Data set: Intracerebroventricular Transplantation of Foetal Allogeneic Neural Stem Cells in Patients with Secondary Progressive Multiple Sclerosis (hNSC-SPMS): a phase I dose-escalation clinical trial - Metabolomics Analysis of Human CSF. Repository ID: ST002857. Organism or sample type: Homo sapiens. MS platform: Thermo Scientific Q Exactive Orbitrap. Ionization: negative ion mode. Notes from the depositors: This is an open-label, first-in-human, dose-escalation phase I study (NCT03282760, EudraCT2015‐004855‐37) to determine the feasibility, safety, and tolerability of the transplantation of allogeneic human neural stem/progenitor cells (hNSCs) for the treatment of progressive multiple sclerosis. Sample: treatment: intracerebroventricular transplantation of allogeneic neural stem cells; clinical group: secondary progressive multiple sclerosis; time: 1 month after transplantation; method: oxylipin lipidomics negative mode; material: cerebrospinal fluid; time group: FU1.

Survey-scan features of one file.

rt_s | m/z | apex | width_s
53 | 181.9249 | 3.5e4 | 2
53 | 413.9041 | 3.1e5 | 3
53 | 369.9609 | 1.4e5 | 3
53 | 248.9785 | 1.3e5 | 4
53 | 272.9579 | 1.3e5 | 4
53 | 347.9789 | 1.0e5 | 3
53 | 222.0302 | 1.0e5 | 2
53 | 423.9329 | 9.6e4 | 7
53 | 227.9049 | 9.3e4 | 4
53 | 145.9663 | 9.0e4 | 34
53 | 192.9356 | 8.6e4 | 4
53 | 271.9398 | 7.8e4 | 3
53 | 471.8629 | 7.7e4 | 3
53 | 316.9560 | 7.2e4 | 3
53 | 473.8597 | 6.7e4 | 3
53 | 223.9177 | 6.4e4 | 14
53 | 110.0236 | 6.4e4 | 11
53 | 326.9838 | 6.4e4 | 3
53 | 271.0704 | 6.3e4 | 3
53 | 229.9019 | 5.8e4 | 4
53 | 427.9195 | 5.5e4 | 2
53 | 134.0462 | 5.1e4 | 116
53 | 183.9152 | 5.1e4 | 4
53 | 318.9528 | 4.9e4 | 2
53 | 247.0439 | 4.9e4 | 3
53 | 138.0299 | 4.7e4 | 9
53 | 250.9757 | 4.7e4 | 5
53 | 206.9384 | 4.4e4 | 2
53 | 337.0135 | 4.3e4 | 2
53 | 320.8594 | 3.4e4 | 3
53 | 196.0725 | 3.2e4 | 5
53 | 167.0458 | 2.8e4 | 5
54 | 160.9979 | 3.5e5 | 3
54 | 181.9181 | 1.4e5 | 4
54 | 171.0268 | 1.4e5 | 19
54 | 154.9274 | 1.1e5 | 14
54 | 162.9950 | 1.1e5 | 3
54 | 177.0221 | 6.3e4 | 2
54 | 204.9413 | 5.9e4 | 3
54 | 173.0459 | 5.9e4 | 7
54 | 322.8563 | 4.4e4 | 3
54 | 148.9668 | 3.3e4 | 3
54 | 217.8950 | 3.3e4 | 2
54 | 229.0691 | 1.2e5 | 3
54 | 167.8335 | 1.2e5 | 5
54 | 107.0239 | 1.1e5 | 64
54 | 217.8836 | 1.0e5 | 8
54 | 208.9533 | 8.3e4 | 12
54 | 180.9203 | 6.7e4 | 4
54 | 192.9169 | 5.7e4 | 12
54 | 198.9244 | 5.5e4 | 5
54 | 216.8939 | 4.8e4 | 4
54 | 120.8982 | 4.5e4 | 8
54 | 114.0185 | 4.3e4 | 64
54 | 217.0727 | 3.9e4 | 5
54 | 261.8929 | 3.6e4 | 6
54 | 272.9295 | 3.5e4 | 2
54 | 144.8688 | 3.5e4 | 3
54 | 259.9467 | 3.4e4 | 36
54 | 245.9470 | 1.9e5 | 39
54 | 227.0536 | 1.0e5 | 3
54 | 108.0191 | 7.5e4 | 64
54 | 151.0611 | 4.7e4 | 5
54 | 120.0192 | 4.2e4 | 23
54 | 292.9872 | 4.0e4 | 9
54 | 259.1303 | 3.9e4 | 2
54 | 282.9583 | 3.7e4 | 3
54 | 130.8675 | 3.4e4 | 10
54 | 213.0778 | 3.1e4 | 6
54 | 250.9546 | 3.1e4 | 2
55 | 172.9981 | 1.1e5 | 3
55 | 166.8354 | 4.3e4 | 3
55 | 174.9951 | 3.3e4 | 2
55 | 188.0571 | 3.1e4 | 3
55 | 325.8880 | 4.9e4 | 11
55 | 128.8704 | 4.9e4 | 11
55 | 183.0269 | 4.8e4 | 3
55 | 118.0580 | 4.0e4 | 6
55 | 146.8659 | 3.3e4 | 4
55 | 142.9953 | 2.7e4 | 2
56 | 127.0502 | 1.8e5 | 68
56 | 177.0776 | 8.5e4 | 65
56 | 104.9526 | 4.5e4 | 13
56 | 190.0618 | 4.1e4 | 8
56 | 176.0460 | 3.8e4 | 6
56 | 135.0191 | 3.6e4 | 4
56 | 302.8981 | 3.6e4 | 9
56 | 148.0508 | 3.0e5 | 24
56 | 151.0504 | 1.5e5 | 69
56 | 133.0397 | 1.3e5 | 66
56 | 175.0620 | 1.3e5 | 7
56 | 110.0348 | 1.2e5 | 65
56 | 137.0347 | 1.2e5 | 12
56 | 139.0504 | 1.1e5 | 25
56 | 166.0615 | 1.1e5 | 11
56 | 102.9556 | 9.6e4 | 13
56 | 187.0620 | 9.5e4 | 7
56 | 119.0240 | 8.9e4 | 9
56 | 152.0457 | 8.7e4 | 11
56 | 149.0461 | 8.3e4 | 10
56 | 111.0188 | 8.2e4 | 24
56 | 201.0775 | 7.5e4 | 20
56 | 178.0617 | 7.4e4 | 8
56 | 192.0774 | 6.8e4 | 66
56 | 205.0728 | 5.2e4 | 6
56 | 156.0559 | 4.9e4 | 22
56 | 150.0300 | 4.7e4 | 10
56 | 154.8977 | 4.5e4 | 10
56 | 165.0774 | 4.4e4 | 33
56 | 142.0402 | 4.3e4 | 7
56 | 214.0732 | 4.1e4 | 6
56 | 228.0891 | 3.9e4 | 5
56 | 151.0616 | 3.4e4 | 20
56 | 204.0776 | 3.4e4 | 64
56 | 137.0459 | 3.2e4 | 9
56 | 199.0622 | 3.2e4 | 3
56 | 198.0784 | 3.1e4 | 4
56 | 158.0352 | 2.9e4 | 4
56 | 116.0342 | 2.7e4 | 4
56 | 136.0507 | 2.5e5 | 22
56 | 134.0350 | 2.5e5 | 24
56 | 122.0349 | 2.4e5 | 21
56 | 125.0346 | 1.7e5 | 62
56 | 121.0396 | 1.6e5 | 66
56 | 145.0512 | 1.5e5 | 9
56 | 181.0502 | 1.4e5 | 4
56 | 162.0665 | 1.4e5 | 65
56 | 157.0513 | 1.2e5 | 23
56 | 189.0777 | 1.0e5 | 23
56 | 160.0509 | 1.0e5 | 10
56 | 118.0399 | 9.6e4 | 27
56 | 126.8799 | 9.1e4 | 22
56 | 164.0458 | 8.5e4 | 7
56 | 116.0243 | 7.8e4 | 66
56 | 146.0351 | 7.5e4 | 8
56 | 170.8702 | 7.2e4 | 18
56 | 113.0345 | 6.6e4 | 63
56 | 396.1240 | 5.8e4 | 4
56 | 123.0189 | 5.7e4 | 9
56 | 207.0885 | 4.6e4 | 63
56 | 129.8782 | 4.5e4 | 10
56 | 127.8725 | 4.5e4 | 9
56 | 238.9318 | 4.4e4 | 12
56 | 126.0298 | 4.1e4 | 27
56 | 203.0569 | 3.6e4 | 2
56 | 369.8780 | 2.9e4 | 10
57 | 163.0618 | 1.8e5 | 22
57 | 175.0138 | 7.1e4 | 5
57 | 193.0727 | 5.3e4 | 9
57 | 141.0297 | 4.5e4 | 7
57 | 183.8974 | 3.9e4 | 36
57 | 149.0348 | 3.8e4 | 24
57 | 297.9185 | 3.0e4 | 7
57 | 173.8684 | 3.0e4 | 8
57 | 316.9482 | 2.9e4 | 12
57 | 296.0385 | 2.2e4 | 2
57 | 124.0505 | 1.9e5 | 67
57 | 140.0456 | 9.4e4 | 21
57 | 335.9168 | 8.2e4 | 25
57 | 180.0773 | 7.4e4 | 65
57 | 128.8770 | 6.0e4 | 15
57 | 185.0425 | 5.2e4 | 6
57 | 216.0889 | 5.0e4 | 9
57 | 172.0622 | 4.8e4 | 11
57 | 219.0886 | 4.5e4 | 23
57 | 190.0730 | 3.7e4 | 6
57 | 231.0887 | 3.4e4 | 24
57 | 131.8753 | 2.9e4 | 6
57 | 204.0890 | 2.8e4 | 6
57 | 181.0724 | 2.7e4 | 3
58 | 135.0554 | 9.0e4 | 68
58 | 280.9896 | 7.1e4 | 15
58 | 142.0653 | 4.3e4 | 4
58 | 172.0510 | 3.5e4 | 5
58 | 135.0666 | 3.2e4 | 27
58 | 196.0615 | 3.1e4 | 4
58 | 127.0138 | 3.1e4 | 117
58 | 141.8671 | 2.9e4 | 15
58 | 112.0504 | 2.9e4 | 60
58 | 181.0613 | 2.7e4 | 4
58 | 237.0994 | 2.5e4 | 16
58 | 225.9156 | 1.0e5 | 36
58 | 287.9418 | 6.9e4 | 38
58 | 147.9567 | 2.6e4 | 2
59 | 123.8768 | 2.7e4 | 10
59 | 124.0393 | 6.4e4 | 67
59 | 186.8556 | 3.7e4 | 38
59 | 213.0490 | 3.6e4 | 17
59 | 176.9001 | 2.1e4 | 2
60 | 379.9066 | 4.7e4 | 22
60 | 159.8779 | 3.4e4 | 32
60 | 141.9117 | 2.3e4 | 2
60 | 126.0550 | 1.6e5 | 78
60 | 136.8936 | 5.0e4 | 47
60 | 293.8828 | 1.2e5 | 4
60 | 213.0255 | 4.6e4 | 3
60 | 172.8672 | 4.3e4 | 16
60 | 215.8684 | 4.1e4 | 13
60 | 301.9142 | 3.7e4 | 3
60 | 150.9880 | 3.4e4 | 3
60 | 187.8731 | 2.8e4 | 12
60 | 151.8754 | 2.8e4 | 7
60 | 254.9268 | 2.5e4 | 15
60 | 105.9347 | 2.2e4 | 4
60 | 170.0816 | 2.1e4 | 3
61 | 167.0195 | 1.6e5 | 4
61 | 291.8855 | 1.6e5 | 4
61 | 180.8991 | 1.1e5 | 71
61 | 248.9607 | 5.8e4 | 22
61 | 411.9592 | 5.1e4 | 4
61 | 186.8651 | 4.7e4 | 54
61 | 139.9071 | 3.4e4 | 31
61 | 227.9126 | 3.4e4 | 33
61 | 311.9431 | 3.2e4 | 3
61 | 138.9059 | 2.9e4 | 32
61 | 256.9165 | 2.5e4 | 2
61 | 211.1086 | 2.5e4 | 9
61 | 205.8394 | 1.4e5 | 15
61 | 357.9246 | 1.3e5 | 34
61 | 312.9274 | 2.7e4 | 15
61 | 266.9456 | 2.5e4 | 2
62 | 207.8365 | 1.2e5 | 15
62 | 136.9088 | 8.6e4 | 74
62 | 163.8461 | 4.5e4 | 13
62 | 587.9791 | 3.7e4 | 32
62 | 307.9480 | 3.0e4 | 29
62 | 186.8992 | 2.2e4 | 3
62 | 341.8987 | 2.2e4 | 4
62 | 144.9665 | 2.1e4 | 2
62 | 161.8491 | 5.2e4 | 14
62 | 209.8336 | 4.5e4 | 14
62 | 217.8656 | 3.7e4 | 13
62 | 227.0935 | 2.4e4 | 2
62 | 271.9217 | 2.4e4 | 8
62 | 238.1199 | 2.2e4 | 4
62 | 132.0657 | 2.2e4 | 7
62 | 267.9292 | 1.3e5 | 36
62 | 151.0055 | 2.6e4 | 33
63 | 585.9819 | 4.4e4 | 14
63 | 166.9236 | 3.8e4 | 36
63 | 297.2440 | 2.4e4 | 7
63 | 365.8882 | 2.3e4 | 4
64 | 156.9585 | 6.0e4 | 35
64 | 200.9487 | 5.8e4 | 39
64 | 182.8961 | 4.3e4 | 37
64 | 156.0658 | 3.7e4 | 65
64 | 180.1137 | 2.3e4 | 4
64 | 166.0866 | 2.5e4 | 3
64 | 154.9953 | 2.2e4 | 3
64 | 158.0815 | 5.2e4 | 6
65 | 188.9858 | 7.7e4 | 5
65 | 177.0399 | 2.1e4 | 5
65 | 175.0138 | 8.0e4 | 4
65 | 326.9037 | 2.8e4 | 45
65 | 168.0659 | 2.3e4 | 8
66 | 185.0426 | 1.0e5 | 4
66 | 229.0690 | 6.7e4 | 4
66 | 164.9563 | 5.1e4 | 75
66 | 225.8972 | 4.4e4 | 67
66 | 383.9765 | 3.7e4 | 3
66 | 216.9803 | 2.9e4 | 3
66 | 177.0108 | 2.9e4 | 2
66 | 143.0453 | 1.0e5 | 77
66 | 118.0498 | 5.6e4 | 67
66 | 206.9514 | 4.8e4 | 3
66 | 361.9949 | 3.2e4 | 2
66 | 247.0138 | 2.7e4 | 2
66 | 259.9992 | 2.7e4 | 3
66 | 241.0844 | 2.4e4 | 2
66 | 218.1045 | 2.3e4 | 15
66 | 224.0316 | 3.5e4 | 30
66 | 281.9686 | 2.1e4 | 7
67 | 204.0888 | 2.4e4 | 5
67 | 190.0617 | 2.5e4 | 11
67 | 100.9323 | 2.2e4 | 4
68 | 172.9907 | 1.8e5 | 6
68 | 227.0934 | 2.4e4 | 34
68 | 289.9734 | 2.2e4 | 2
68 | 371.0661 | 2.2e4 | 4
68 | 203.0011 | 2.8e4 | 2
68 | 256.1206 | 2.3e4 | 8
68 | 141.0548 | 2.5e4 | 19
68 | 582.1419 | 2.3e4 | 6
69 | 257.1042 | 2.6e4 | 3
69 | 263.1042 | 4.2e4 | 6
69 | 198.0781 | 2.9e4 | 17
69 | 228.0891 | 2.8e4 | 8
69 | 232.1203 | 2.7e4 | 14
69 | 200.0936 | 2.6e4 | 12
69 | 183.0666 | 2.6e4 | 17
69 | 191.0567 | 2.5e4 | 10
69 | 181.0613 | 2.4e4 | 6
69 | 214.0733 | 2.4e4 | 6
69 | 251.1152 | 2.3e4 | 9
70 | 241.1195 | 3.9e4 | 66
70 | 186.9290 | 3.9e4 | 48
70 | 105.9347 | 2.8e4 | 6
70 | 261.9146 | 2.5e4 | 29
70 | 122.0713 | 2.3e4 | 22
70 | 190.0730 | 2.5e4 | 9
70 | 154.9465 | 2.2e4 | 2
70 | 199.0621 | 2.1e4 | 4
70 | 244.9976 | 3.8e4 | 4
71 | 125.8988 | 2.6e4 | 44
71 | 225.0014 | 2.6e4 | 33
71 | 242.1048 | 2.3e4 | 3
71 | 108.0555 | 2.1e4 | 5
72 | 194.9239 | 2.6e4 | 33
72 | 406.8646 | 2.3e4 | 9
72 | 130.0580 | 5.2e4 | 13
72 | 136.9314 | 3.4e4 | 69
72 | 297.9011 | 3.2e4 | 57
72 | 339.9198 | 6.0e4 | 67
72 | 275.1518 | 2.3e4 | 17
72 | 178.9933 | 2.2e4 | 3
73 | 225.0075 | 2.4e5 | 7
73 | 236.1405 | 4.4e4 | 67
73 | 365.8883 | 2.7e4 | 21
73 | 122.0237 | 2.5e4 | 64
73 | 226.0068 | 3.8e4 | 5
73 | 241.0692 | 3.0e4 | 9
73 | 238.1198 | 2.3e4 | 4
73 | 180.1137 | 2.2e4 | 9
74 | 197.0426 | 4.9e4 | 12
74 | 187.0138 | 3.1e4 | 10
74 | 117.0447 | 2.3e4 | 3
74 | 227.0041 | 2.2e4 | 3
74 | 371.0664 | 2.6e4 | 26
74 | 271.2283 | 2.3e4 | 9
74 | 345.8721 | 2.8e4 | 28
74 | 138.0299 | 2.5e4 | 8
74 | 274.9865 | 2.2e4 | 5
75 | 329.9008 | 3.3e4 | 50
75 | 140.0582 | 3.2e4 | 66
76 | 197.9020 | 5.8e4 | 60
76 | 166.9099 | 2.3e4 | 17
76 | 217.9517 | 2.1e4 | 6
77 | 152.9777 | 6.1e4 | 71
77 | 154.9953 | 2.2e4 | 23
77 | 286.9699 | 2.1e4 | 3
77 | 363.8809 | 2.1e4 | 2
78 | 140.0707 | 1.3e5 | 84
78 | 146.9225 | 6.3e4 | 23
78 | 128.0706 | 3.5e4 | 70
78 | 122.0601 | 2.4e4 | 19
78 | 229.8742 | 3.3e4 | 68
78 | 281.9686 | 3.1e4 | 17
79 | 131.0703 | 1.2e5 | 22
79 | 258.9162 | 3.3e4 | 95
79 | 185.0273 | 6.9e4 | 7
79 | 184.0974 | 3.3e4 | 68
79 | 217.8656 | 3.0e4 | 16
79 | 175.9589 | 2.2e4 | 22
80 | 363.8909 | 2.1e4 | 7
80 | 150.9820 | 4.8e4 | 59
80 | 134.9870 | 2.4e4 | 30
81 | 213.1242 | 2.4e4 | 21
81 | 144.9584 | 9.4e4 | 145
81 | 188.9487 | 9.2e4 | 143
81 | 146.9225 | 7.2e4 | 5
81 | 303.9891 | 6.4e4 | 39
81 | 195.1135 | 3.8e4 | 79
81 | 248.1407 | 3.2e4 | 64
81 | 189.0076 | 2.7e4 | 20
81 | 129.8661 | 2.6e4 | 14
81 | 141.9116 | 2.5e4 | 12
82 | 113.0708 | 3.1e5 | 148
82 | 102.9475 | 1.1e5 | 143
82 | 206.9724 | 5.5e4 | 68
82 | 297.8277 | 2.7e4 | 18
82 | 190.9279 | 2.7e5 | 143
82 | 233.9467 | 6.7e4 | 76
82 | 143.0817 | 3.6e4 | 59
82 | 209.1292 | 2.7e4 | 85
83 | 231.9315 | 3.7e4 | 145
83 | 146.0814 | 3.6e4 | 59
83 | 502.8475 | 2.3e4 | 5
83 | 151.8754 | 2.1e4 | 4
83 | 170.0816 | 2.6e4 | 41
83 | 201.1129 | 2.5e4 | 26
83 | 187.8731 | 2.3e4 | 16
83 | 229.1445 | 2.3e4 | 20
83 | 596.0109 | 2.3e4 | 11
83 | 188.8996 | 2.3e4 | 30
83 | 199.1084 | 2.1e4 | 12
83 | 176.9979 | 2.8e4 | 63
84 | 154.0865 | 5.6e4 | 150
84 | 114.9351 | 5.1e4 | 62
84 | 207.1136 | 3.4e4 | 74
84 | 215.1287 | 2.2e4 | 5
84 | 152.9037 | 4.2e4 | 63
85 | 178.9772 | 2.2e5 | 69
85 | 155.0818 | 1.5e5 | 71
85 | 204.1139 | 4.9e4 | 66
85 | 152.8942 | 3.3e4 | 47
85 | 198.9360 | 2.7e4 | 59
85 | 258.9789 | 2.7e4 | 16
85 | 225.1243 | 3.3e4 | 63
85 | 309.8568 | 2.4e4 | 14
86 | 204.9931 | 2.6e4 | 20
